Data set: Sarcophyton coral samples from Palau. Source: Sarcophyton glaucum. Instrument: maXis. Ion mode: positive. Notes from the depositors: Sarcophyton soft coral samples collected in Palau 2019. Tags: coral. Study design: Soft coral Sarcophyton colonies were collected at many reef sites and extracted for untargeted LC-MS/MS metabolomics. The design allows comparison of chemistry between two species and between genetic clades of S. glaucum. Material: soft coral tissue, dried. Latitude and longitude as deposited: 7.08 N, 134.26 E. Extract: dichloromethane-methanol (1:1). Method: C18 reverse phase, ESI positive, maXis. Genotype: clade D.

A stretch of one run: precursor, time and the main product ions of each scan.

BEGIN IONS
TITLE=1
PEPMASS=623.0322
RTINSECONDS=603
253.0541 4
262.2396 4
269.9210 4
289.9319 5
290.9137 4
331.9436 10
351.9485 5
353.9470 4
393.9631 19
413.9716 10
415.9649 12
455.9805 16
457.9758 4
475.9872 18
477.9850 32
478.9808 4
540.0046 83
541.0084 9
558.0141 27
561.4308 4
621.4449 11
623.0314 100
END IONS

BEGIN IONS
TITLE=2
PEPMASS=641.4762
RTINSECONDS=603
262.2391 4
264.2531 15
280.2477 4
355.1775 16
356.1850 3
383.2125 3
385.2267 19
386.2305 4
500.4798 7
502.4942 18
503.4973 3
518.4899 6
519.4926 2
520.5060 16
521.5081 3
579.4418 3
581.4540 4
638.4518 2
638.5441 4
639.4603 14
639.5385 2
641.4755 100
END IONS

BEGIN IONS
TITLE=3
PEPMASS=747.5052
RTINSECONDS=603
184.0501 24
205.0642 7
223.0773 2
233.0635 4
251.0748 45
252.0785 6
269.0860 10
325.2009 4
428.3663 8
463.2249 2
575.3522 6
576.3628 3
581.4525 3
612.4969 4
635.3786 6
636.3771 3
687.4808 10
688.4924 7
689.5024 3
744.5421 22
745.5486 13
747.5063 100
END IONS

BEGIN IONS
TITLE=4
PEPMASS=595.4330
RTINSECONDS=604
95.0489 1
133.0709 1
145.0739 1
297.1680 1
299.1861 1
310.2974 2
337.1676 1
338.2014 1
339.1809 3
339.2187 1
340.1843 1
341.1918 2
342.1961 1
343.2169 2
531.4350 1
539.4151 1
592.4118 2
592.4736 1
592.6736 2
593.4176 7
593.6793 1
595.4316 100
END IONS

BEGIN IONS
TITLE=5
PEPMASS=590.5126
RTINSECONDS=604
105.0390 28
107.0531 30
121.0704 28
123.0859 26
145.0735 64
173.1082 38
203.1596 21
257.2094 65
274.2362 86
280.2484 100
281.2523 43
321.1726 22
333.2258 33
337.1649 34
339.1824 27
554.4894 35
555.4957 25
587.4732 69
587.5458 91
588.4327 37
588.4921 43
588.5465 48
END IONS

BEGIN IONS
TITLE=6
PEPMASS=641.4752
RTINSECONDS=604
262.2363 5
264.2524 13
280.2486 6
325.1989 4
357.2287 2
383.2113 3
385.2258 23
386.2301 5
500.4758 6
502.4952 18
503.4995 2
518.4875 5
520.5047 17
521.5131 2
535.4456 3
579.4384 7
580.4390 2
581.4500 5
583.4631 3
638.5358 4
639.4592 14
641.4758 100
END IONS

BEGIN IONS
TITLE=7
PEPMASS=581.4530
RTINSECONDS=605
107.0538 17
133.0723 5
145.0751 4
147.0906 9
159.0916 5
211.1296 6
267.1952 8
323.1882 7
325.2019 100
326.2051 25
327.2171 11
578.4456 50
579.4423 35
581.4523 87
END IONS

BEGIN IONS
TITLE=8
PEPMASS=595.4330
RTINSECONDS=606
173.1088 2
310.2975 3
325.2051 2
327.3268 2
337.1654 4
337.2000 3
338.3005 2
339.1809 7
340.1869 2
340.2238 1
341.1979 7
342.2002 3
343.2160 5
531.4343 2
537.4254 2
547.4128 1
592.4319 3
592.4737 4
592.6714 5
593.4266 11
593.6777 2
595.4335 100
END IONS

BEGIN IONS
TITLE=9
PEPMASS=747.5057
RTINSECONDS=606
184.0501 15
187.0542 4
205.0655 4
233.0630 7
251.0751 22
269.0864 28
270.0896 4
308.1371 3
428.3655 5
575.3546 6
581.4548 4
627.4647 2
632.4177 2
635.3752 3
684.5192 5
685.5195 3
687.4843 14
688.4869 7
689.4958 3
744.5399 38
745.5455 27
747.5048 100
END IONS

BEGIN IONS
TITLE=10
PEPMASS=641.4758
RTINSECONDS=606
264.2531 16
280.2480 7
325.2028 4
341.2336 7
357.2284 21
358.2327 5
385.2271 39
386.2281 13
403.2385 4
500.4769 5
502.4944 19
518.4900 5
520.5064 18
535.4472 16
536.4494 7
579.4375 39
580.4379 14
581.4507 13
638.5286 6
639.4573 30
639.5366 4
641.4750 100
END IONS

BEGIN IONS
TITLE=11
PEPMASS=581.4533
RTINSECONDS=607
107.0532 13
133.0727 6
145.0739 4
147.0895 5
159.0913 5
173.1097 4
267.1940 5
295.1740 7
296.1771 6
325.2017 83
326.2053 22
327.2134 4
578.4462 100
579.4447 40
581.4519 65
END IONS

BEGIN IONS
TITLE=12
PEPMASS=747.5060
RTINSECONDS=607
184.0511 10
187.0531 3
205.0656 5
233.0619 7
251.0752 22
252.0766 3
269.0874 26
270.0890 4
308.1364 5
428.3672 4
572.3889 4
575.3530 7
576.3649 3
581.4506 3
632.4109 3
684.5175 6
685.5204 3
687.4840 12
688.4848 7
744.5404 44
745.5450 26
747.5044 100
END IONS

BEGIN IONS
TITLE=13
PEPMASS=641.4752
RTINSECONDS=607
262.2370 8
264.2509 14
280.2471 6
325.2017 7
341.2386 9
357.2293 21
383.2140 7
385.2251 39
386.2309 10
500.4797 9
502.4933 17
518.4890 7
520.5057 19
535.4470 6
579.4387 16
580.4392 6
581.4546 11
582.4506 5
638.4460 6
638.5319 8
639.4600 26
641.4750 100
END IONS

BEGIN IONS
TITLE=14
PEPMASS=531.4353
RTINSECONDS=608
389.2892 3
528.4031 2
528.4347 3
529.4190 38
531.4356 100
END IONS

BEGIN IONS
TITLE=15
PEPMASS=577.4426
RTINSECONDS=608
237.1278 2
253.1231 1
295.1750 11
296.1779 2
323.1859 1
325.2028 2
535.3945 2
536.4001 1
575.3862 2
575.4620 1
577.4428 100
END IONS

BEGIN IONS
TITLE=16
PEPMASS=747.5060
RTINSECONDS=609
184.0502 17
205.0656 5
233.0628 5
251.0742 44
252.0775 5
269.0867 18
308.1351 10
428.3657 10
572.3889 6
575.3542 5
632.4133 7
684.5214 14
685.5195 5
687.4803 8
744.5427 100
745.5441 68
747.5049 100
END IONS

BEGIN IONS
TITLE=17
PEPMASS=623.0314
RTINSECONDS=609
287.9321 4
289.9295 4
331.9406 8
333.9384 4
351.9515 8
369.2005 5
393.9619 16
411.9765 5
413.9683 15
415.9633 9
455.9813 17
457.9828 6
475.9912 13
477.9855 34
540.0042 84
541.0077 9
558.0142 27
561.4234 7
619.4674 11
620.4714 20
621.4630 16
623.0309 100
END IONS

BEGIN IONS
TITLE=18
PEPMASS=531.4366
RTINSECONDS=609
391.3112 4
528.4073 7
529.4188 71
531.4353 100
END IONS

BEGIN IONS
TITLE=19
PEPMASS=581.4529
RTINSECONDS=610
119.0559 3
307.1896 5
323.1869 8
325.2016 82
326.2062 18
327.2171 9
578.4429 21
579.4374 68
581.4528 100
END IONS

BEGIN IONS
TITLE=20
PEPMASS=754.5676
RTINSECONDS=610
184.0487 4
307.2837 2
361.2650 13
362.2674 3
374.2957 22
375.2997 5
392.2834 4
423.2679 2
424.2800 3
498.3187 33
499.3181 7
500.3225 4
630.5456 32
631.5455 12
632.5554 3
679.5163 4
680.5237 5
751.5589 5
752.5211 2
752.5570 4
752.6011 4
754.5662 100
END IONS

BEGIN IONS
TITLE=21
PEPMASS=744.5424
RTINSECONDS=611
184.0510 21
205.0646 5
233.0640 8
251.0744 48
252.0769 6
269.0869 9
308.1380 6
428.3659 12
429.3735 3
572.3907 5
575.3552 3
576.4951 7
577.5007 4
632.4147 8
633.4164 4
684.5200 12
685.5202 4
687.4852 8
688.4890 4
741.5761 8
742.5263 15
744.5430 100
END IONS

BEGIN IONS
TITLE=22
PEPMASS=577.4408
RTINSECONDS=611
121.0726 4
159.0917 7
295.1725 8
321.1737 4
323.1866 10
325.2016 91
326.2059 5
515.4032 8
574.4526 8
575.4249 51
577.4381 100
END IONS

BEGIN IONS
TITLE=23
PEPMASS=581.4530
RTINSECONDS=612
307.1885 5
323.1880 6
325.2019 92
326.2057 19
327.2153 14
578.4427 13
579.4377 58
581.4518 100
END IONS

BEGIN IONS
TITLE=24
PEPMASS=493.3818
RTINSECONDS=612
269.1205 14
381.2527 62
382.2580 14
493.3819 100
END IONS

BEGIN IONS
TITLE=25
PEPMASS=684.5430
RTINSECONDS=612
161.0363 5
179.0468 12
189.0347 5
207.0453 15
225.0557 100
226.0580 13
236.1132 4
243.0695 14
264.1071 12
355.1998 16
356.2068 6
427.2361 6
429.2484 6
432.2452 7
467.3262 8
558.4875 20
559.4816 5
623.4644 9
624.4722 7
681.5034 9
682.5042 7
682.6016 19
END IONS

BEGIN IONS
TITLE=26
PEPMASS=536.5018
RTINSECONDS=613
250.2359 7
262.2368 100
263.2409 22
280.2486 19
281.2521 4
END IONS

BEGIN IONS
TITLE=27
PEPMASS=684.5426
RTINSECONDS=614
179.0480 11
189.0329 11
207.0443 38
225.0549 100
226.0594 13
243.0672 23
264.1050 31
282.1195 10
355.2000 17
419.2293 7
430.2320 6
432.2492 17
558.4819 59
559.4866 15
623.4666 13
624.4647 9
625.4728 17
626.4790 6
651.4556 10
681.5045 29
682.5111 16
682.5969 20
END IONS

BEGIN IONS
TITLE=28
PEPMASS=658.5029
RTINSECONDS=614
161.0345 3
179.0467 7
207.0446 9
225.0570 56
226.0608 4
243.0682 4
377.1859 5
434.2449 4
437.2069 3
489.3145 13
490.3197 4
546.3762 13
547.3767 6
549.3367 15
550.3405 4
601.4468 24
602.4476 6
655.4891 6
656.4878 10
658.5021 100
END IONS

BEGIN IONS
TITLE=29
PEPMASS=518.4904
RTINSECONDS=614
250.2368 10
256.2482 4
262.2370 100
263.2412 19
280.2483 17
END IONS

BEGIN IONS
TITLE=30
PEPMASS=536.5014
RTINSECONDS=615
250.2344 7
256.2481 4
262.2372 100
263.2408 19
280.2483 15
282.2646 6
END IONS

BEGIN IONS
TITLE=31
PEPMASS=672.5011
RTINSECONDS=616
218.1339 5
352.2511 42
353.2546 12
354.2682 6
416.2525 100
417.2552 27
418.2527 9
608.5017 22
609.5038 10
613.4819 4
669.5059 6
670.5530 7
672.5005 100
END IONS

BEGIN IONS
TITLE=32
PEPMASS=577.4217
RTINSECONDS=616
321.1705 12
322.1737 3
323.1848 1
339.1822 3
340.1879 1
577.4213 100
END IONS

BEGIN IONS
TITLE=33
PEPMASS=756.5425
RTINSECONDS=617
184.0507 2
246.1311 2
274.1300 4
292.1386 2
302.1235 2
320.1381 10
321.1412 2
361.2620 4
362.2652 6
472.2621 2
497.2966 2
498.3095 2
499.3144 2
584.3936 7
644.4171 8
645.4212 4
696.5208 11
697.5206 4
752.5380 6
753.5426 25
754.5556 10
756.5427 100
END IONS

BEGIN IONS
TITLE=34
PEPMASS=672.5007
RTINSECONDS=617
352.2506 34
353.2537 8
416.2524 82
417.2552 18
418.2531 4
608.5012 23
609.5001 10
670.5034 6
672.4999 100
END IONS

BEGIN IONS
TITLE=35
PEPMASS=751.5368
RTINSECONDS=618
109.0698 1
203.1597 1
274.1266 1
294.3015 1
307.2843 1
313.2612 2
314.2661 1
320.1384 1
361.2638 8
362.2689 1
392.2828 2
475.3223 1
495.2895 7
496.2928 3
497.3040 14
498.3098 3
499.3106 1
611.5421 1
696.5172 1
748.5413 1
749.5611 4
751.5367 100
END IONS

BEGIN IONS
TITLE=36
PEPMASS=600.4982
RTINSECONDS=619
105.0372 11
107.0531 10
119.0556 14
133.0737 20
157.0721 11
161.1073 11
177.0677 16
189.1053 10
191.0836 17
201.1089 11
225.1447 21
253.1774 13
281.1732 41
299.1885 29
341.1992 34
342.1944 12
343.2142 34
531.4392 18
539.4410 15
540.4174 15
597.4503 100
598.4555 68
END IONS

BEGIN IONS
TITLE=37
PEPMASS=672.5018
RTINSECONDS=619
352.2509 32
353.2523 7
416.2529 100
417.2554 26
418.2519 7
446.2484 6
558.3777 9
608.5010 12
609.5013 5
629.3710 6
669.5051 6
670.5047 63
672.5032 48
END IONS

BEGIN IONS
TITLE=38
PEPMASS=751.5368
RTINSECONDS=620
121.0724 8
129.0245 10
161.1076 5
203.1588 11
269.2119 6
294.3031 9
307.2886 15
330.2705 6
361.2643 98
362.2677 24
363.2713 6
392.2843 23
393.2872 9
495.2888 10
497.3077 12
581.4532 8
611.5390 7
612.5451 4
696.5201 4
748.5421 5
749.5466 18
751.5385 100
END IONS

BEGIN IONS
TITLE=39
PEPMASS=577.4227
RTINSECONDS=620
321.1706 10
323.1852 6
325.2023 6
463.2962 21
464.2987 6
574.4431 4
575.4261 100
577.4225 87
END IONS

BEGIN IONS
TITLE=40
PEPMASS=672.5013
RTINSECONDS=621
352.2497 9
416.2529 26
417.2535 7
446.2459 8
558.3737 25
559.3768 6
629.3752 4
670.5034 100
672.5079 17
END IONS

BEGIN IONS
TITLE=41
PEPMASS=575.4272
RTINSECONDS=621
191.0059 2
317.1967 1
321.1697 5
322.1700 1
323.1890 3
333.1550 1
339.1811 1
351.1668 4
352.1750 1
463.2984 20
464.2995 6
572.4631 1
573.3971 1
573.4575 5
575.4275 100
END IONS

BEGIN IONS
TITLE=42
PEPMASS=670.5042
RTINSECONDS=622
147.9877 2
334.1187 1
352.2509 2
416.2529 8
417.2522 2
419.2411 1
428.2359 1
446.2440 8
447.2480 3
542.4854 1
558.3759 23
559.3787 9
560.3809 2
560.4984 1
561.4996 1
667.5153 5
668.5258 4
670.5024 100
END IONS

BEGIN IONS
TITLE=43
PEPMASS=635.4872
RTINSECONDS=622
99.0113 4
137.0652 3
147.0901 4
149.1062 4
159.0909 3
201.1445 6
252.1037 4
295.1747 5
327.2169 16
328.2193 6
353.2239 4
463.2942 4
575.4262 14
576.4353 6
577.4649 4
578.4275 3
578.4722 4
579.4226 3
632.4659 7
633.1509 3
633.4623 11
635.4864 100
END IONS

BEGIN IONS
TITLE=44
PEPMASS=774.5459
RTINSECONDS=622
97.0657 6
104.0735 9
120.9351 22
121.0700 6
145.9704 11
149.1055 7
163.9827 54
307.2870 24
445.2633 10
463.2164 26
575.4235 6
611.5388 6
633.5232 34
634.5242 26
635.5267 6
731.5040 93
732.5007 62
733.5114 15
771.5621 24
772.0620 6
772.5748 60
774.5471 100
END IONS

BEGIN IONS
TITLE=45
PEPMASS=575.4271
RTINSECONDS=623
191.0038 1
321.1700 2
323.1835 2
351.1662 3
352.1712 1
463.2975 25
464.3022 6
465.3055 1
573.4454 4
573.4863 2
575.4274 100
END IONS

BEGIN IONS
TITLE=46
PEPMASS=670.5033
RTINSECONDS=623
147.9889 2
175.1272 1
244.1742 2
349.1893 3
352.2480 2
416.2507 5
417.2589 1
419.2285 2
446.2473 9
447.2474 2
542.4793 2
543.4914 1
558.3759 26
559.3763 9
560.3824 1
560.4957 2
561.4993 1
608.4965 1
611.4703 1
667.5135 10
668.5234 4
670.5024 100
END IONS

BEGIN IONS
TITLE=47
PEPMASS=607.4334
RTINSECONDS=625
159.0905 1
163.0499 1
177.0681 2
211.1247 1
351.1825 26
352.1850 5
353.1972 4
354.2051 1
604.4383 2
604.4959 1
605.4612 3
607.4325 100
END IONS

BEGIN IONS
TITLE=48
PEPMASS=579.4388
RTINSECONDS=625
93.0339 1
133.0714 1
263.2439 1
294.2298 1
297.1902 2
321.1729 3
322.1766 1
323.1857 10
324.1906 2
324.3510 1
325.2019 7
327.1832 1
327.2156 1
465.3051 1
576.4285 9
577.4228 29
577.4799 3
579.4405 100
END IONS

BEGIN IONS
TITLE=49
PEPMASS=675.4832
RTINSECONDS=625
147.0908 1
149.1103 1
245.1319 1
315.1803 3
349.1876 22
350.1913 5
381.3434 1
416.2526 3
417.3024 6
418.3095 2
419.2332 20
420.2368 6
451.2236 3
563.3571 9
564.3566 5
565.3591 1
571.4390 1
612.4662 1
672.5041 5
672.5580 3
673.5449 13
675.4833 100
END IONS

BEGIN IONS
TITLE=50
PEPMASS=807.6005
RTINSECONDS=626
104.0736 1
137.0279 1
184.0502 2
187.1228 1
210.1657 1
251.1553 1
255.1977 1
257.2172 1
339.1895 1
355.1792 1
486.4029 1
497.1480 1
526.2136 1
527.3472 2
686.5386 1
737.5733 1
787.6204 1
803.5922 2
803.6397 2
804.6270 6
805.5795 5
807.6020 100
END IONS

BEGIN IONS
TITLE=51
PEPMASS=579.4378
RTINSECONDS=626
145.0764 1
147.0885 1
149.0740 1
157.0780 1
163.0859 1
262.2376 1
321.1721 2
323.1868 8
324.1873 1
324.2178 1
325.2025 6
326.2146 1
327.2165 1
464.3048 1
576.4285 4
577.4222 21
579.4375 100
END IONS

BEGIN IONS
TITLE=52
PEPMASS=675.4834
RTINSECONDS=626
135.0858 2
147.0907 3
161.1068 2
297.2470 2
315.1809 3
349.1888 25
350.1921 4
381.3430 4
416.2580 2
417.3002 15
418.2641 2
418.3075 3
419.2325 20
420.2391 7
451.2273 3
563.3582 13
564.3636 5
672.4955 4
673.5469 42
675.4833 100
END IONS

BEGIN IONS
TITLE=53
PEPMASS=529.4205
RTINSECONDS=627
111.0528 3
203.1207 3
213.1415 3
217.1792 4
235.1813 3
269.2184 3
276.2512 5
315.1755 3
404.3413 4
429.3298 20
529.4211 100
END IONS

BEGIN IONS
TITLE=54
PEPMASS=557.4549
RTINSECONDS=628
105.0373 24
107.0534 29
121.0706 23
133.0724 33
145.0740 48
147.0908 31
157.0752 31
159.0922 36
169.0772 23
171.0932 23
183.0936 28
187.1248 26
197.1117 23
209.1126 25
223.1285 28
225.1448 32
265.1792 37
266.2691 63
283.1924 43
284.2806 80
538.5170 100
539.5237 32
END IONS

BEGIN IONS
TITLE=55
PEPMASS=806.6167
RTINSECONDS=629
802.6161 1
803.6179 1
804.6231 1
806.6168 100
END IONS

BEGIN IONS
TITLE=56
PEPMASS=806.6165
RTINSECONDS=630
184.0520 1
738.5719 1
802.6135 1
803.6270 2
804.6136 1
806.6163 100
END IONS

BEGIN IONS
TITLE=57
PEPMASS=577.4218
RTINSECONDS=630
81.0348 1
95.0522 1
119.0554 1
121.0700 1
137.1044 1
147.0902 1
163.0491 3
173.0720 1
175.0531 1
189.0659 1
203.0834 1
229.1071 1
303.2186 1
321.1700 5
322.1728 1
323.1884 1
325.2022 3
339.1822 4
340.1878 2
574.4536 2
575.4193 4
577.4216 100
END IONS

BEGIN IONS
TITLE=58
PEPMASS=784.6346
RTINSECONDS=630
259.2259 25
264.2508 4
276.2539 100
277.2571 23
278.2607 4
294.2672 12
328.3105 25
394.3601 4
406.3576 6
424.3727 14
425.3717 6
586.5532 35
587.5602 17
588.5670 11
589.5698 4
604.5660 15
605.5671 8
766.6241 12
767.6232 6
END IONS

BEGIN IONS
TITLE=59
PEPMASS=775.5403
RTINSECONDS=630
104.0740 4
120.9363 6
161.1088 2
163.1234 2
163.9834 11
267.0692 4
285.0804 3
307.2849 2
414.2669 2
611.5328 3
633.5188 7
634.5245 3
663.4083 7
664.4164 4
665.4340 2
717.5451 2
731.5040 22
732.5079 10
733.5174 2
772.5775 29
773.5811 19
775.5386 100
END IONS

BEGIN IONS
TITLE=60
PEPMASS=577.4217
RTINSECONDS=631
81.0353 2
107.0531 1
121.0718 1
133.0706 2
137.1042 2
161.1055 2
163.0504 2
173.0719 2
225.1436 1
276.2174 2
294.2266 1
320.2430 1
321.1696 9
322.1736 1
323.1864 4
325.2013 26
326.2041 2
339.1803 7
340.1841 2
574.4522 3
575.4218 10
577.4217 100
END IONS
